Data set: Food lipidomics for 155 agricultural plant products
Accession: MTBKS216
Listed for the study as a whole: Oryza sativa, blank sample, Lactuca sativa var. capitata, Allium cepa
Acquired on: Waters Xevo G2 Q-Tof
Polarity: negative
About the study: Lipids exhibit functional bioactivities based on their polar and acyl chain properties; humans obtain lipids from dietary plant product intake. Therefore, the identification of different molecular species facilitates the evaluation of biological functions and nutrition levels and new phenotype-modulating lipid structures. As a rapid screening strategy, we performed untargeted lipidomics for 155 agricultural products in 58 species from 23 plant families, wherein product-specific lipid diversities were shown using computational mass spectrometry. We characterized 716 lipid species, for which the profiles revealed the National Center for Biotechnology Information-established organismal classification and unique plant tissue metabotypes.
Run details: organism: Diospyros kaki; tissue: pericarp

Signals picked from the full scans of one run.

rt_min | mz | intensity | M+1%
0.42 | 106.041 | 1.7e2 | -
0.43 | 299.004 | 1.5e2 | -
0.43 | 162.978 | 1.2e2 | -
0.43 | 137.010 | 2.8e2 | -
0.43 | 187.858 | 2.7e2 | -
0.43 | 180.973 | 2.7e2 | -
0.44 | 189.860 | 2.6e2 | -
0.44 | 241.902 | 1.9e2 | -
0.45 | 168.886 | 2.2e2 | -
0.45 | 322.712 | 4.8e2 | -
0.45 | 123.058 | 1.1e2 | -
0.45 | 322.717 | 4.2e2 | -
0.46 | 324.713 | 2.0e2 | -
0.46 | 189.856 | 1.5e2 | -
0.46 | 160.843 | 3.1e2 | -
0.47 | 210.951 | 5.1e2 | -
0.47 | 503.337 | 4.8e2 | -
0.47 | 206.976 | 4.4e2 | -
0.47 | 320.717 | 2.2e2 | -
0.48 | 257.820 | 3.6e2 | -
0.49 | 106.042 | 1.5e2 | -
0.49 | 220.848 | 1.2e2 | -
0.49 | 255.822 | 3.5e2 | -
0.49 | 100.932 | 2.7e2 | -
0.50 | 486.332 | 2.0e2 | -
0.50 | 487.343 | 1.1e2 | -
0.51 | 261.892 | 2.3e2 | -
0.51 | 125.871 | 1.9e2 | -
0.51 | 195.809 | 3.2e2 | -
0.51 | 197.805 | 2.1e2 | -
0.51 | 320.713 | 3.5e2 | -
0.51 | 463.098 | 2.7e2 | -
0.52 | 341.057 | 1.8e2 | -
0.52 | 299.869 | 1.6e2 | -
0.52 | 187.862 | 1.4e2 | -
0.52 | 107.024 | 1.1e2 | -
0.52 | 197.809 | 3.9e2 | -
0.52 | 210.952 | 2.7e2 | -
0.52 | 144.926 | 2.6e2 | -
0.52 | 132.867 | 1.6e2 | -
0.53 | 252.994 | 2.9e2 | -
0.53 | 178.983 | 2.6e2 | -
0.53 | 106.042 | 1.3e2 | -
0.53 | 133.017 | 1.2e2 | -
0.54 | 195.812 | 3.4e2 | -
0.54 | 305.938 | 2.4e2 | -
0.54 | 162.988 | 1.4e2 | -
0.55 | 320.719 | 2.7e2 | -
0.56 | 502.330 | 3.9e2 | -
0.56 | 255.824 | 2.7e2 | -
0.57 | 141.869 | 2.1e2 | -
0.57 | 223.840 | 1.7e2 | -
0.57 | 127.868 | 1.6e2 | -
0.58 | 206.976 | 2.4e2 | -
0.58 | 505.350 | 4.6e2 | -
0.58 | 134.037 | 2.0e2 | -
0.58 | 133.013 | 1.3e2 | -
0.58 | 100.933 | 5.1e2 | -
0.58 | 182.955 | 1.6e2 | -
0.59 | 109.040 | 5.1e2 | -
0.59 | 305.937 | 2.3e2 | -
0.59 | 137.011 | 1.6e2 | -
0.59 | 132.870 | 2.7e2 | -
0.59 | 144.885 | 2.2e2 | -
0.60 | 502.323 | 1.8e2 | -
0.61 | 100.936 | 5.1e2 | -
0.61 | 178.978 | 2.6e2 | -
0.61 | 146.939 | 1.1e2 | -
0.61 | 221.844 | 4.9e2 | -
0.61 | 197.810 | 4.5e2 | -
0.61 | 119.027 | 2.8e2 | -
0.61 | 195.812 | 1.7e2 | -
0.61 | 324.708 | 1.8e2 | -
0.61 | 463.092 | 1.4e2 | -
0.61 | 121.038 | 1.3e2 | -
0.62 | 210.949 | 4.6e2 | -
0.62 | 303.942 | 3.0e2 | -
0.62 | 206.972 | 2.3e2 | -
0.63 | 125.876 | 2.1e2 | -
0.63 | 488.355 | 4.1e2 | -
0.63 | 252.998 | 1.6e2 | -
0.63 | 517.319 | 2.3e2 | -
0.63 | 160.842 | 1.7e2 | -
0.64 | 141.869 | 2.4e2 | -
0.64 | 144.883 | 1.7e2 | -
0.64 | 256.958 | 1.4e2 | -
0.64 | 261.895 | 2.2e2 | -
0.64 | 160.845 | 2.1e2 | -
0.64 | 299.875 | 1.6e2 | -
0.65 | 109.043 | 4.5e2 | -
0.65 | 257.827 | 1.9e2 | -
0.65 | 178.980 | 1.3e2 | -
0.65 | 121.043 | 1.8e2 | -
0.67 | 488.346 | 4.9e2 | -
0.67 | 341.042 | 1.8e2 | -
0.67 | 206.974 | 1.2e2 | -
0.67 | 505.349 | 2.2e2 | -
0.67 | 185.046 | 1.4e2 | -
0.68 | 197.810 | 4.0e2 | -
0.68 | 199.807 | 3.4e2 | -
0.68 | 210.949 | 3.2e2 | -
0.68 | 243.902 | 1.3e2 | -
0.68 | 374.087 | 2.2e2 | -
0.68 | 318.721 | 1.6e2 | -
0.68 | 303.934 | 1.0e2 | -
0.69 | 132.868 | 4.6e2 | -
0.69 | 160.843 | 2.7e2 | -
0.70 | 488.352 | 4.6e2 | -
0.70 | 499.310 | 3.5e2 | -
0.70 | 197.805 | 3.5e2 | -
0.70 | 182.840 | 1.2e2 | -
0.70 | 137.012 | 1.9e2 | -
0.71 | 255.822 | 4.4e2 | -
0.71 | 206.972 | 3.5e2 | -
0.71 | 127.871 | 2.6e2 | -
0.71 | 500.319 | 2.5e2 | -
0.71 | 116.932 | 1.5e2 | -
0.71 | 257.817 | 3.0e2 | -
0.71 | 263.890 | 1.8e2 | -
0.71 | 324.710 | 1.8e2 | -
0.72 | 187.860 | 1.5e2 | -
0.72 | 261.893 | 1.1e2 | -
0.72 | 299.200 | 3.1e2 | -
0.72 | 341.914 | 1.3e2 | -
0.72 | 142.881 | 1.1e2 | -
0.73 | 199.809 | 2.7e2 | -
0.73 | 125.873 | 1.9e2 | -
0.73 | 341.050 | 1.8e2 | -
0.73 | 100.931 | 3.2e2 | -
0.73 | 134.986 | 1.3e2 | -
0.74 | 322.717 | 4.6e2 | -
0.74 | 144.923 | 1.6e2 | -
0.75 | 257.823 | 2.4e2 | -
0.75 | 121.043 | 3.7e2 | -
0.75 | 107.026 | 1.2e2 | -
0.76 | 320.717 | 2.9e2 | -
0.76 | 127.868 | 2.1e2 | -
0.76 | 158.981 | 2.0e2 | -
0.76 | 162.839 | 1.8e2 | -
0.76 | 195.815 | 3.2e2 | -
0.76 | 134.032 | 1.2e2 | -
0.77 | 206.971 | 3.0e2 | -
0.77 | 160.845 | 2.0e2 | -
0.77 | 109.044 | 1.8e2 | -
0.77 | 197.806 | 5.0e2 | -
0.77 | 220.848 | 3.2e2 | -
0.77 | 136.051 | 1.7e2 | -
0.78 | 187.862 | 2.0e2 | -
0.78 | 178.978 | 1.4e2 | -
0.78 | 647.258 | 1.8e2 | -
0.79 | 648.175 | 4.8e2 | -
0.79 | 252.999 | 1.8e2 | -
0.80 | 132.866 | 1.5e2 | -
0.80 | 257.821 | 4.2e2 | -
0.80 | 142.883 | 3.2e2 | -
0.80 | 158.974 | 2.4e2 | -
0.82 | 257.814 | 2.8e2 | -
0.82 | 649.383 | 2.5e2 | -
0.82 | 341.915 | 1.4e2 | -
0.82 | 261.897 | 2.9e2 | -
0.82 | 134.033 | 2.1e2 | -
0.82 | 255.821 | 2.0e2 | -
0.83 | 121.041 | 2.1e2 | -
0.83 | 320.715 | 4.8e2 | -
0.83 | 148.051 | 2.0e2 | -
0.84 | 472.350 | 2.9e2 | -
0.84 | 107.028 | 1.5e2 | -
0.84 | 195.812 | 3.5e2 | -
0.84 | 199.808 | 1.9e2 | -
0.84 | 132.867 | 1.8e2 | -
0.85 | 197.809 | 3.1e2 | -
0.85 | 486.334 | 3.9e2 | -
0.85 | 134.870 | 1.3e2 | -
0.86 | 168.889 | 2.3e2 | -
0.86 | 102.949 | 1.1e2 | -
0.86 | 109.040 | 4.7e2 | -
0.86 | 322.716 | 3.9e2 | -
0.86 | 158.969 | 1.9e2 | -
0.87 | 172.052 | 1.3e2 | -
0.87 | 341.054 | 2.8e2 | -
0.88 | 160.841 | 2.9e2 | -
0.88 | 409.350 | 2.2e2 | -
0.88 | 257.816 | 1.7e2 | -
0.88 | 101.935 | 2.1e2 | -
0.89 | 410.349 | 1.5e2 | -
0.89 | 132.869 | 1.2e2 | -
0.90 | 322.713 | 4.1e2 | -
0.90 | 489.347 | 2.0e2 | -
0.90 | 134.037 | 1.6e2 | -
0.91 | 157.936 | 1.9e2 | -
0.92 | 650.179 | 2.7e2 | -
0.92 | 160.844 | 2.3e2 | -
0.92 | 122.039 | 1.7e2 | -
0.93 | 221.846 | 5.1e2 | -
0.93 | 210.948 | 3.1e2 | -
0.93 | 409.345 | 2.1e2 | -
0.93 | 195.811 | 2.4e2 | -
0.93 | 178.979 | 2.0e2 | -
0.93 | 694.203 | 1.5e2 | -
0.93 | 473.357 | 1.0e2 | -
0.94 | 206.977 | 2.9e2 | -
0.94 | 144.924 | 2.2e2 | -
0.94 | 162.843 | 2.2e2 | -
0.94 | 320.714 | 2.1e2 | -
0.94 | 134.872 | 1.7e2 | -
0.94 | 265.153 | 1.7e2 | -
0.94 | 501.321 | 3.1e2 | -
0.94 | 142.881 | 2.1e2 | -
0.94 | 261.892 | 2.0e2 | -
0.95 | 255.823 | 3.0e2 | -
0.95 | 443.348 | 2.1e2 | -
0.95 | 649.376 | 4.5e2 | -
0.95 | 650.192 | 3.1e2 | -
0.96 | 137.011 | 2.1e2 | -
0.97 | 206.972 | 1.2e2 | -
0.97 | 106.038 | 1.0e2 | -
0.98 | 252.997 | 1.9e2 | -
0.99 | 160.838 | 2.5e2 | -
0.99 | 534.349 | 2.0e2 | -
0.99 | 674.269 | 1.1e2 | -
1.00 | 650.181 | 3.8e2 | -
1.00 | 975.681 | 3.3e2 | -
1.00 | 162.835 | 2.2e2 | -
1.00 | 976.700 | 2.0e2 | -
1.00 | 195.815 | 1.9e2 | -
1.00 | 256.956 | 1.4e2 | -
1.00 | 708.200 | 1.3e2 | -
1.01 | 642.230 | 1.4e2 | -
1.02 | 651.199 | 2.6e2 | -
1.02 | 187.941 | 1.4e2 | -
1.03 | 648.184 | 3.5e2 | -
1.03 | 210.951 | 3.0e2 | -
1.03 | 652.172 | 2.6e2 | -
1.05 | 469.322 | 1.4e2 | -
1.06 | 471.352 | 2.4e2 | -
1.06 | 144.883 | 2.3e2 | -
1.08 | 158.976 | 4.4e2 | -
1.09 | 119.028 | 3.0e2 | -
1.10 | 144.925 | 2.0e2 | -
1.10 | 132.868 | 4.0e2 | -
1.10 | 650.182 | 2.2e2 | -
1.10 | 106.039 | 1.1e2 | -
1.11 | 180.837 | 4.6e2 | -
1.11 | 133.040 | 1.3e2 | -
1.12 | 109.042 | 2.4e2 | -
1.12 | 469.339 | 1.9e2 | -
1.12 | 197.808 | 4.3e2 | -
1.12 | 144.880 | 4.2e2 | -
1.12 | 160.843 | 1.9e2 | -
1.12 | 206.971 | 1.6e2 | -
1.12 | 195.811 | 5.0e2 | -
1.12 | 257.820 | 2.5e2 | -
1.12 | 107.025 | 1.8e2 | -
1.13 | 121.040 | 2.6e2 | -
1.13 | 341.047 | 2.2e2 | -
1.14 | 243.898 | 2.8e2 | -
1.14 | 142.883 | 2.0e2 | -
1.14 | 223.841 | 1.8e2 | -
1.14 | 485.329 | 1.7e2 | -
1.14 | 469.331 | 2.2e2 | -
1.14 | 206.976 | 1.8e2 | -
1.15 | 210.951 | 3.0e2 | -
1.16 | 137.009 | 1.8e2 | -
1.16 | 162.842 | 3.0e2 | -
1.16 | 178.980 | 1.5e2 | -
1.17 | 303.937 | 2.1e2 | -
1.17 | 125.873 | 1.7e2 | -
1.17 | 263.893 | 1.6e2 | -
1.17 | 255.820 | 4.9e2 | -
1.18 | 127.870 | 1.4e2 | -
1.18 | 159.973 | 1.1e2 | -
1.19 | 322.716 | 3.6e2 | -
1.19 | 257.826 | 2.6e2 | -
1.19 | 223.833 | 1.2e2 | -
1.19 | 295.046 | 1.2e2 | -
1.20 | 160.843 | 2.4e2 | -
1.20 | 320.720 | 4.2e2 | -
1.20 | 134.038 | 3.1e2 | -
1.20 | 318.719 | 1.3e2 | -
1.21 | 148.051 | 1.6e2 | -
1.21 | 225.799 | 1.3e2 | -
1.21 | 305.937 | 2.0e2 | -
1.21 | 134.860 | 1.2e2 | -
1.22 | 116.929 | 2.0e2 | -
1.22 | 144.878 | 2.2e2 | -
1.22 | 469.332 | 3.6e2 | -
1.24 | 471.345 | 5.2e2 | -
1.24 | 158.976 | 4.7e2 | -
1.25 | 178.981 | 1.6e2 | -
1.25 | 469.338 | 4.1e2 | -
1.25 | 473.358 | 1.4e2 | -
1.26 | 132.865 | 4.4e2 | -
1.26 | 712.377 | 1.7e2 | -
1.26 | 261.894 | 4.2e2 | -
1.26 | 187.866 | 3.0e2 | -
1.26 | 473.365 | 2.9e2 | -
1.26 | 297.868 | 2.0e2 | -
1.26 | 223.839 | 1.4e2 | -
1.26 | 116.028 | 1.2e2 | -
1.27 | 142.884 | 3.5e2 | -
1.27 | 158.973 | 2.6e2 | -
1.27 | 118.926 | 1.4e2 | -
1.27 | 180.834 | 4.4e2 | -
1.27 | 322.723 | 2.9e2 | -
1.27 | 257.815 | 2.6e2 | -
1.27 | 210.950 | 2.0e2 | -
1.27 | 199.807 | 2.0e2 | -
1.27 | 295.045 | 1.0e2 | -
1.28 | 255.823 | 4.2e2 | -
1.28 | 162.841 | 2.3e2 | -
1.28 | 107.024 | 2.3e2 | -
1.29 | 162.837 | 2.1e2 | -
1.30 | 217.848 | 1.0e2 | -
1.30 | 503.335 | 1.4e2 | -
1.31 | 322.716 | 3.8e2 | -
1.31 | 125.873 | 1.7e2 | -
1.32 | 488.348 | 1.4e2 | -
1.32 | 261.894 | 3.5e2 | -
1.32 | 318.718 | 2.2e2 | -
1.32 | 134.868 | 1.8e2 | -
1.33 | 473.357 | 2.4e2 | -
1.33 | 121.042 | 1.1e2 | -
1.34 | 320.720 | 5.0e2 | -
1.34 | 160.840 | 2.3e2 | -
1.34 | 696.375 | 4.4e2 | -
1.34 | 257.818 | 4.0e2 | -
1.34 | 243.900 | 3.1e2 | -
1.34 | 144.881 | 2.9e2 | -
1.34 | 697.400 | 1.3e2 | -
1.34 | 182.836 | 1.6e2 | -
1.35 | 469.329 | 2.0e2 | -
1.35 | 137.012 | 1.7e2 | -
1.36 | 263.894 | 2.2e2 | -
1.36 | 339.919 | 1.5e2 | -
1.36 | 324.711 | 2.3e2 | -
1.36 | 210.949 | 2.2e2 | -
1.37 | 195.811 | 3.6e2 | -
1.37 | 144.925 | 3.1e2 | -
1.38 | 697.377 | 2.0e2 | -
1.38 | 733.299 | 3.0e2 | -
1.39 | 199.807 | 2.3e2 | -
1.39 | 144.884 | 1.8e2 | -
1.39 | 142.883 | 1.6e2 | -
1.39 | 255.824 | 3.0e2 | -
1.39 | 303.936 | 2.1e2 | -
1.39 | 261.896 | 1.6e2 | -
1.39 | 320.717 | 3.2e2 | -
1.39 | 257.817 | 1.8e2 | -
1.41 | 636.195 | 3.8e2 | -
1.42 | 539.337 | 3.1e2 | -
1.42 | 474.358 | 1.6e2 | -
1.43 | 794.221 | 2.7e2 | -
1.43 | 1034.602 | 2.4e2 | -
1.43 | 142.879 | 2.2e2 | -
1.43 | 590.249 | 1.8e2 | -
1.43 | 115.918 | 1.7e2 | -
1.43 | 558.371 | 1.4e2 | -
1.43 | 599.224 | 1.2e2 | -
1.44 | 133.012 | 1.3e2 | -
1.44 | 618.290 | 1.2e2 | -
1.46 | 1026.622 | 3.6e2 | -
1.46 | 567.337 | 2.0e2 | -
1.47 | 1068.560 | 4.2e2 | 53
1.47 | 669.361 | 4.1e2 | -
1.47 | 1232.615 | 2.3e2 | -
1.47 | 1036.609 | 1.7e2 | -
1.47 | 142.044 | 1.6e2 | -
1.47 | 1469.989 | 1.4e2 | -
1.48 | 1268.789 | 5.1e2 | -
1.48 | 1471.988 | 2.1e2 | -
1.48 | 598.215 | 1.4e2 | -
1.48 | 1060.619 | 1.1e2 | -
1.50 | 796.216 | 3.6e2 | -
1.51 | 796.236 | 3.9e2 | -
1.52 | 320.717 | 3.1e2 | -
1.52 | 142.884 | 2.3e2 | -
1.54 | 487.341 | 5.0e2 | -
1.54 | 116.927 | 2.0e2 | -
1.55 | 255.822 | 2.8e2 | -
1.55 | 197.809 | 3.7e2 | -
1.56 | 325.182 | 3.2e2 | -
1.56 | 107.026 | 1.4e2 | -
1.56 | 630.200 | 1.4e2 | -
1.57 | 263.895 | 3.0e2 | -
1.57 | 297.860 | 1.4e2 | -
1.57 | 194.906 | 1.0e2 | -
1.58 | 160.842 | 2.8e2 | -
1.58 | 299.202 | 2.3e2 | -
1.58 | 210.953 | 2.6e2 | -
1.58 | 107.023 | 2.5e2 | -
1.60 | 210.948 | 2.1e2 | -
1.60 | 109.040 | 4.5e2 | -
1.60 | 320.722 | 3.8e2 | -
1.61 | 195.810 | 5.1e2 | -
1.61 | 197.807 | 4.2e2 | -
1.61 | 118.925 | 1.8e2 | -
1.62 | 197.812 | 4.3e2 | -
1.62 | 131.036 | 1.3e2 | -
1.62 | 148.052 | 1.8e2 | -
1.63 | 322.715 | 5.1e2 | -
